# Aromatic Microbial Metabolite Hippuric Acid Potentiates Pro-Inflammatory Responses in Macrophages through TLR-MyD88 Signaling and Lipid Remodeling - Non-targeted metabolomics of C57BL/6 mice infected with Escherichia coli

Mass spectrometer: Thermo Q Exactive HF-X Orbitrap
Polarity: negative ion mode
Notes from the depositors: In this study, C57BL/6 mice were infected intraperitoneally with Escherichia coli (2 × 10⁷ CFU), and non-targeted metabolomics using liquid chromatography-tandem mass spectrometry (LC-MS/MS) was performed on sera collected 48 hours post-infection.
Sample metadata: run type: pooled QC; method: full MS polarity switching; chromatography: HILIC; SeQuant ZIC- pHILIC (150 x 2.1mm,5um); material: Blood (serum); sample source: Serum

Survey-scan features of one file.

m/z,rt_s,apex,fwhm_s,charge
350.8608,583,2.3e5,16,1
402.9231,583,2.2e5,9,-
341.1091,583,2.2e5,11,-
96.9697,584,3.1e6,6,-
168.9908,584,2.0e6,9,-
78.9591,584,1.0e6,10,-
103.0400,584,7.7e5,6,-
258.0385,584,3.2e5,9,-
300.0492,584,2.8e5,10,-
174.9470,584,2.2e5,11,-
328.9812,585,2.7e6,9,-
116.9286,585,2.0e6,9,-
157.1234,585,1.6e6,22,-
76.9701,585,8.5e5,9,-
327.9849,585,7.4e5,9,-
250.0074,585,4.6e5,9,-
258.9212,585,4.0e5,26,-
329.9803,585,2.4e5,9,1
171.0412,585,2.3e5,9,-
317.0281,585,2.3e5,7,-
148.0332,587,3.2e6,10,1
261.0076,587,3.0e6,11,1
251.0038,587,1.9e6,9,1
85.0295,587,7.6e5,8,-
87.0452,587,7.2e5,139,-
230.9970,587,5.8e5,11,1
406.9586,587,5.7e5,9,1
320.9953,587,2.5e5,9,-
210.0286,587,2.4e5,8,-
169.0119,587,2.2e5,6,-
222.0079,587,2.0e5,9,-
101.0608,588,1.0e6,10,-
138.0197,589,2.2e6,14,-
84.0091,590,3.3e6,32,-
174.9567,590,2.4e6,9,-
172.9580,590,2.3e6,8,-
247.0310,590,1.9e6,6,-
233.0781,590,1.1e6,8,1
115.0765,590,1.1e6,9,-
166.0146,590,5.1e5,9,-
122.0248,590,3.0e5,12,-
146.0176,591,1.6e6,5,1
260.9988,591,6.3e5,10,1
336.8987,591,5.0e5,25,-
374.9867,591,3.6e5,11,-
250.9467,591,3.2e5,11,-
243.0277,591,2.1e5,10,-
269.0130,591,2.1e5,9,-
243.0238,591,2.1e5,9,-
276.9318,592,2.2e5,25,-
156.9461,593,5.9e5,74,-
105.0378,595,1.1e6,7,-
198.9544,595,3.7e5,58,-
344.9761,595,2.9e5,9,-
210.0079,595,2.3e5,18,-
166.9962,596,4.5e5,8,-
318.9796,596,3.3e5,13,-
149.0277,596,2.0e5,9,-
229.0121,598,1.8e6,16,-
117.0194,598,1.5e6,7,-
145.0184,598,2.4e5,8,-
84.0091,599,3.3e6,8,-
172.9580,599,3.0e6,10,-
116.9286,599,2.3e6,14,-
140.0119,599,1.6e6,5,-
260.0890,599,5.2e5,9,-
154.9474,599,4.7e5,9,-
232.9249,599,3.8e5,9,-
173.9575,599,2.6e5,22,-
196.9388,599,2.2e5,22,-
96.9697,600,3.5e6,15,-
179.0562,600,1.6e6,3,-
78.9591,600,1.2e6,6,-
174.9567,601,2.8e6,11,-
174.9471,601,1.2e6,3,-
158.9521,601,5.1e5,8,-
236.9296,601,4.9e5,7,-
306.9895,601,3.1e5,10,-
312.1092,601,2.9e5,9,1
117.9286,601,2.2e5,42,-
217.9893,601,2.1e5,7,-
140.0119,603,2.3e6,7,1
361.0076,603,6.9e5,6,-
283.0301,603,4.0e5,6,-
177.0406,603,4.0e5,8,-
234.9237,603,3.6e5,28,-
424.0497,603,2.4e5,8,-
279.0724,603,2.2e5,8,-
360.0112,603,2.1e5,5,-
174.9471,604,4.0e6,5,-
179.0562,604,3.6e6,7,1
93.0346,604,3.1e6,16,-
252.9246,604,1.9e6,5,-
234.9140,604,1.5e6,5,-
333.0596,604,1.4e6,6,1
115.0764,604,1.2e6,26,-
312.8915,604,8.9e5,5,-
330.9020,604,6.0e5,5,-
299.0152,604,2.4e5,7,-
348.9125,604,2.4e5,5,-
362.9967,604,2.3e5,5,-
421.0664,604,2.3e5,10,-
80.9652,604,2.1e5,49,-
84.0091,605,3.6e6,8,-
314.8805,605,1.8e6,6,-
274.8726,605,1.0e6,6,-
145.0143,605,1.0e6,3,-
277.0332,605,6.8e5,6,-
170.9970,605,5.9e5,23,-
237.9889,605,3.4e5,8,-
374.8472,605,3.0e5,6,-
314.8897,605,2.7e5,9,-
392.8580,605,2.3e5,5,-
272.9242,605,2.2e5,7,-
467.0918,605,2.2e5,9,-
332.8910,605,2.2e5,5,-
358.8874,605,2.1e5,7,-
238.9185,605,2.0e5,5,-
285.0191,605,2.0e5,6,-
174.9567,606,3.9e6,5,-
236.9030,606,2.1e6,7,-
115.0037,606,9.7e5,3,-
156.9461,606,9.5e5,28,-
296.8698,606,3.7e5,8,-
178.8844,606,3.6e5,41,-
326.9891,606,3.5e5,7,-
356.8620,606,3.3e5,33,-
352.8907,606,3.1e5,7,-
354.8389,606,2.4e5,6,-
255.9131,606,2.3e5,7,-
157.0143,606,2.1e5,8,-
334.8800,607,2.8e6,10,1
143.1078,607,1.9e6,30,-
91.0221,607,1.8e6,100,-
394.8468,607,5.9e5,8,-
80.9652,607,2.3e5,19,-
454.8392,607,2.1e5,15,-
216.9286,608,1.5e6,24,-
314.9058,608,1.0e6,17,-
197.8951,608,4.4e5,36,1
308.0578,608,4.1e5,48,-
158.9254,608,3.7e5,9,-
196.9509,608,2.7e5,12,-
474.8133,608,2.7e5,9,-
534.8056,608,2.6e5,10,-
394.8562,608,2.5e5,15,-
292.9238,609,3.3e6,10,-
414.8465,609,2.1e6,9,1
512.8236,609,9.1e5,10,-
390.9009,609,4.1e5,9,-
98.9739,609,3.9e5,14,-
436.8284,609,3.8e5,14,-
198.9181,609,2.4e5,35,-
610.8008,609,2.2e5,8,-
143.1077,610,1.7e6,10,-
412.8827,610,7.5e5,14,-
412.8706,610,2.6e5,14,-
316.8692,610,2.1e5,9,-
246.9920,612,2.8e5,12,-
275.0219,613,1.9e6,7,1
238.9772,613,4.9e5,9,-
274.0256,613,4.8e5,7,-
219.1756,614,3.8e6,9,-
89.0245,614,3.3e6,9,1
138.0196,614,2.2e6,9,-
230.9917,614,1.5e6,10,-
71.0139,614,6.4e5,10,-
308.9923,614,3.0e5,8,-
232.9396,614,2.7e5,10,-
254.9371,614,2.5e5,12,-
72.9931,614,2.3e5,9,-
84.0091,615,3.8e6,12,-
157.1234,615,1.7e6,14,-
328.9741,615,3.1e5,11,-
316.9545,615,3.1e5,18,-
356.9998,615,2.5e5,19,-
236.9882,615,2.4e5,15,-
346.9869,615,2.0e5,20,-
239.9968,616,8.0e5,12,2
135.0298,617,2.1e6,3,-
96.9772,617,4.2e5,12,-
240.9946,617,3.5e5,12,-
482.1028,617,2.2e5,8,-
272.9476,617,2.1e5,17,-
481.0011,618,3.7e6,12,1
219.1757,618,3.6e6,14,-
157.1234,618,1.5e6,11,-
578.9784,618,1.0e6,12,1
274.1412,618,7.6e5,9,1
368.0595,618,4.8e5,14,1
523.0582,618,3.3e5,12,-
484.9932,618,2.7e5,11,-
207.0148,620,2.1e6,5,1
89.0245,620,2.0e6,25,-
423.9796,620,4.7e5,11,1
151.0401,620,3.0e5,27,-
447.0632,620,2.0e5,14,-
439.0194,621,2.8e5,9,1
194.9060,622,2.6e6,6,-
207.0148,623,2.4e6,7,1
